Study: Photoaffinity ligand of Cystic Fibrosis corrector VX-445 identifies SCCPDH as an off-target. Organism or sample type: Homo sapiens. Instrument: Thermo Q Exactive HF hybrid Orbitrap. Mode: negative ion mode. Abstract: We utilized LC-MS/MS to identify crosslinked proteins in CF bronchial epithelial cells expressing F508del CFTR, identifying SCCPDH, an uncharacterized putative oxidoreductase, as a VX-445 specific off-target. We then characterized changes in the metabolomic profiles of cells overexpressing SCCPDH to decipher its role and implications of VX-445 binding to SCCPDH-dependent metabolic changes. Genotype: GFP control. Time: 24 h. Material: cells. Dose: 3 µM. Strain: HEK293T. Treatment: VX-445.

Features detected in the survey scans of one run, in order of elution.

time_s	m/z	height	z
89	132.867	1.7e5	-
89	506.289	1.5e5	1
89	134.865	8.1e4	-
89	566.347	8.1e4	1
89	391.290	7.8e4	1
89	226.978	7.6e4	-
89	509.289	7.5e4	1
89	364.995	6.8e4	-
89	199.170	6.2e4	-
89	463.023	6.0e4	-
89	449.007	5.6e4	-
89	445.032	5.0e4	-
89	186.113	5.0e4	-
89	226.801	3.6e4	-
89	444.996	3.3e4	-
89	509.008	3.3e4	-
89	210.884	3.2e4	-
89	694.432	3.2e4	-
89	545.026	2.9e4	-
89	477.002	2.9e4	-
89	331.023	2.8e4	-
89	409.273	2.7e4	-
89	362.993	2.7e4	-
89	395.035	2.6e4	-
89	395.257	2.5e4	-
89	252.994	2.5e4	-
89	411.010	2.5e4	-
89	527.035	2.5e4	-
89	412.989	2.4e4	-
89	530.289	2.3e4	-
89	397.013	2.3e4	-
89	559.041	2.2e4	-
89	207.012	1.5e5	1
89	137.024	1.5e5	1
89	115.076	8.5e4	-
89	224.803	7.0e4	-
89	417.001	6.1e4	-
89	483.152	5.6e4	1
89	285.126	5.5e4	-
89	93.035	5.4e4	-
89	384.994	5.2e4	-
89	413.025	5.1e4	-
89	495.029	4.3e4	-
89	229.108	3.7e4	-
89	427.005	3.6e4	-
89	466.997	3.3e4	-
89	531.010	2.8e4	-
89	523.024	2.7e4	-
89	415.005	2.6e4	-
89	409.014	2.6e4	-
89	568.326	2.2e4	-
89	134.864	1.0e5	-
89	399.010	9.5e4	-
89	367.003	6.9e4	-
89	431.016	6.5e4	-
89	377.008	3.3e4	-
89	441.021	3.1e4	-
89	447.011	2.4e4	-
89	173.046	2.3e4	-
89	459.048	2.3e4	-
89	427.041	2.2e4	-
89	159.066	1.9e5	1
89	334.998	5.1e4	-
89	524.300	5.0e4	1
89	126.904	5.0e4	-
89	136.862	4.4e4	-
89	273.098	2.8e4	-
89	123.901	2.7e4	-
89	350.993	2.5e4	-
89	382.999	2.4e4	-
89	597.305	2.4e4	-
89	365.007	2.2e4	-
89	379.004	2.2e4	-
90	381.019	6.1e4	-
90	599.321	5.4e4	1
90	171.012	5.2e4	-
90	199.007	4.6e4	-
90	394.999	3.2e4	-
90	345.002	2.3e4	-
90	363.029	2.4e4	-
90	307.112	5.4e4	1
90	302.991	2.8e4	-
90	127.000	2.7e4	-
91	115.039	5.0e4	-
92	201.076	6.6e4	-
92	173.926	2.8e4	-
93	121.029	4.2e4	-
94	165.019	1.0e5	-
94	160.841	8.2e4	-
94	162.838	8.2e4	-
94	106.040	7.9e4	-
94	164.835	2.4e4	-
95	101.061	2.3e4	-
95	240.911	2.2e4	-
95	145.050	1.8e5	-
96	143.071	8.2e4	-
96	145.086	2.5e4	-
96	98.025	2.2e4	-
97	157.050	3.4e4	-
97	115.920	3.8e4	-
98	99.926	2.4e4	-
99	117.055	1.9e5	-
100	106.041	1.5e5	-
100	186.998	3.3e4	-
100	101.024	1.5e5	-
100	798.610	2.7e4	-
100	241.989	3.3e4	-
100	743.545	2.5e4	-
100	212.998	2.2e4	-
101	131.071	1.6e5	1
101	235.000	2.1e4	-
102	245.103	1.6e5	-
102	164.996	2.5e4	-
102	805.582	6.1e4	1
102	830.594	6.0e4	1
102	742.541	5.5e4	-
102	797.606	5.5e4	-
102	700.530	2.8e4	1
102	449.023	2.5e4	-
102	401.042	2.1e4	-
102	716.526	5.3e4	-
102	569.024	2.1e4	-
103	165.055	7.0e4	-
103	164.035	5.5e4	-
103	71.014	3.4e4	-
103	73.029	8.4e4	-
103	172.097	2.5e4	-
104	391.001	3.8e4	-
104	144.923	3.1e4	-
104	185.962	2.7e4	-
104	790.599	2.3e4	-
104	386.990	2.2e4	-
104	804.578	1.2e5	-
104	373.010	5.8e4	-
104	717.529	2.3e4	-
104	243.078	4.0e4	-
104	469.029	3.4e4	-
104	215.092	3.0e4	-
104	255.026	2.4e4	-
104	219.087	3.2e4	-
105	125.060	3.0e4	-
105	744.557	2.4e4	1
105	187.061	1.2e5	-
105	323.013	5.9e4	-
105	95.025	3.6e4	-
105	391.290	2.9e4	-
105	83.025	1.8e5	-
105	355.020	4.9e4	-
105	437.023	3.7e4	-
105	231.087	3.5e4	-
105	243.087	2.9e4	-
105	547.022	2.3e4	-
106	87.045	5.2e4	-
106	199.007	4.7e4	-
106	248.095	3.3e4	-
106	413.005	2.7e4	-
106	403.021	2.5e4	-
106	207.005	2.2e4	-
106	251.131	2.1e4	-
106	171.012	1.1e5	-
106	129.019	8.6e4	-
106	285.001	4.8e4	-
106	323.107	3.5e4	-
106	99.045	3.4e4	-
106	273.098	3.2e4	-
106	417.017	2.9e4	-
106	529.031	2.8e4	-
106	391.024	2.6e4	-
106	220.984	2.5e4	-
106	533.006	2.4e4	-
106	475.022	2.3e4	-
106	212.997	2.2e4	-
106	554.217	2.7e4	-
106	115.003	9.0e4	-
106	145.051	5.0e4	-
106	257.005	2.3e4	-
106	203.092	2.2e4	-
107	281.070	1.1e5	-
107	117.055	1.1e5	-
107	187.941	8.6e4	-
107	146.057	6.8e4	-
107	432.027	4.0e4	-
107	479.016	2.3e4	-
107	427.021	2.2e4	-
107	553.213	9.0e4	-
107	503.195	7.6e4	1
107	246.093	6.1e4	-
107	747.568	5.7e4	1
107	267.010	4.4e4	-
107	276.991	3.9e4	-
107	782.640	3.1e4	-
107	211.105	3.0e4	-
107	117.928	2.5e4	-
107	201.103	2.5e4	-
107	445.012	2.3e4	-
107	490.188	2.1e5	-
107	513.176	9.8e4	-
107	345.018	7.9e4	-
107	202.087	7.6e4	-
107	387.026	4.3e4	-
